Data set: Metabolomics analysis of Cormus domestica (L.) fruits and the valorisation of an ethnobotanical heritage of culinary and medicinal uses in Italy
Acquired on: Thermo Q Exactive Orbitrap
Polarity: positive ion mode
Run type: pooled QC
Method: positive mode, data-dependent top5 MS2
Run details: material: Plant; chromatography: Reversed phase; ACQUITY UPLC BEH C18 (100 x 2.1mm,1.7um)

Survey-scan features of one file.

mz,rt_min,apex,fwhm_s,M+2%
225.1847,8.09,7.9e5,13,-
346.3102,8.10,3.7e6,3,-
267.1929,8.10,2.3e6,4,-
261.1459,8.10,2.0e6,4,-
247.1666,8.10,1.5e6,6,-
239.1636,8.10,1.3e6,6,-
362.3051,8.10,1.0e6,4,-
207.1741,8.10,9.6e5,6,-
221.1535,8.10,7.8e5,4,-
228.2320,8.10,7.3e5,5,-
105.0333,8.12,1.3e6,3,-
349.1983,8.12,9.9e5,19,-
205.1585,8.12,7.8e5,5,-
251.1615,8.13,2.9e6,4,-
243.1953,8.13,1.0e6,4,-
247.1302,8.13,9.8e5,4,-
281.2086,8.13,9.3e5,6,-
305.2086,8.13,5.9e5,6,-
348.3258,8.14,5.1e6,7,-
291.1565,8.14,1.8e6,5,-
140.0680,8.14,1.5e6,100,-
269.1746,8.14,1.4e6,4,-
160.0054,8.14,1.0e6,165,-
207.1381,8.14,5.9e5,4,-
319.1877,8.16,1.2e6,9,-
527.3344,8.16,9.1e5,5,-
235.1301,8.16,8.8e5,7,-
149.0960,8.17,7.5e5,4,-
308.1853,8.18,1.5e6,3,-
330.1673,8.18,1.4e6,3,-
367.1725,8.18,1.3e6,4,-
195.1016,8.18,9.2e5,3,-
195.1379,8.18,8.6e5,8,-
346.3102,8.21,4.5e6,4,-
249.2058,8.21,1.9e6,4,-
253.1408,8.21,1.7e6,4,-
246.2425,8.21,1.3e6,3,-
280.9953,8.21,8.3e5,174,-
265.0529,8.21,7.2e5,16,-
237.0791,8.22,1.3e6,19,-
194.1174,8.22,1.2e6,5,-
193.1194,8.22,1.2e6,3,-
227.1640,8.22,9.9e5,7,-
264.0549,8.22,9.7e5,17,-
223.0634,8.24,3.5e6,15,-
348.9898,8.24,1.7e6,5,-
350.9868,8.24,1.6e6,4,-
329.0049,8.24,1.5e6,4,-
327.0079,8.24,1.4e6,4,-
255.1564,8.25,6.6e6,4,-
171.1377,8.25,1.3e6,6,-
423.1986,8.27,6.1e5,5,-
364.3207,8.27,5.8e5,6,-
237.1457,8.28,2.4e6,5,-
277.1433,8.28,2.1e6,4,-
149.0231,8.28,2.0e6,6,-
197.1512,8.28,1.2e6,5,-
311.1833,8.28,1.0e6,10,-
215.1640,8.28,9.7e5,5,-
181.0495,8.28,5.7e5,6,-
172.1694,8.29,2.4e6,5,-
461.2353,8.29,1.0e6,3,-
199.1691,8.29,1.0e6,11,-
194.1513,8.29,8.4e5,3,-
353.2296,8.31,3.8e6,5,-
267.1565,8.31,2.3e6,5,-
163.0388,8.31,1.7e6,5,-
295.2266,8.31,1.1e6,5,-
348.2741,8.31,1.1e6,4,-
181.1584,8.31,7.8e5,6,-
249.1094,8.31,6.1e5,3,-
213.1847,8.31,5.9e5,11,-
275.1615,8.32,4.2e6,4,-
276.2684,8.32,4.1e6,3,-
253.1796,8.32,2.5e6,5,-
259.0939,8.32,2.4e6,4,-
277.0717,8.32,1.6e6,19,-
409.2194,8.32,1.4e6,12,-
319.1878,8.32,8.0e5,6,-
263.1252,8.33,3.4e6,4,-
181.1221,8.33,1.7e6,4,-
235.1681,8.33,9.8e5,11,-
141.9585,8.35,3.7e6,113,-
527.3341,8.35,2.5e6,5,-
127.9792,8.35,2.0e6,174,-
351.2140,8.35,1.2e6,11,-
469.3309,8.35,6.0e5,3,-
346.3102,8.36,4.8e6,3,-
367.1725,8.36,9.4e5,4,-
299.1828,8.37,2.3e6,3,-
333.1670,8.37,6.9e5,6,-
151.0051,8.39,4.5e6,230,-
321.2034,8.39,9.0e5,11,-
143.0335,8.39,9.0e5,17,-
255.1564,8.40,5.9e6,4,-
173.9847,8.40,5.2e6,128,-
125.9861,8.40,4.6e6,69,-
348.3259,8.40,2.9e6,6,-
244.2270,8.40,1.7e6,4,-
305.2086,8.40,1.3e6,5,-
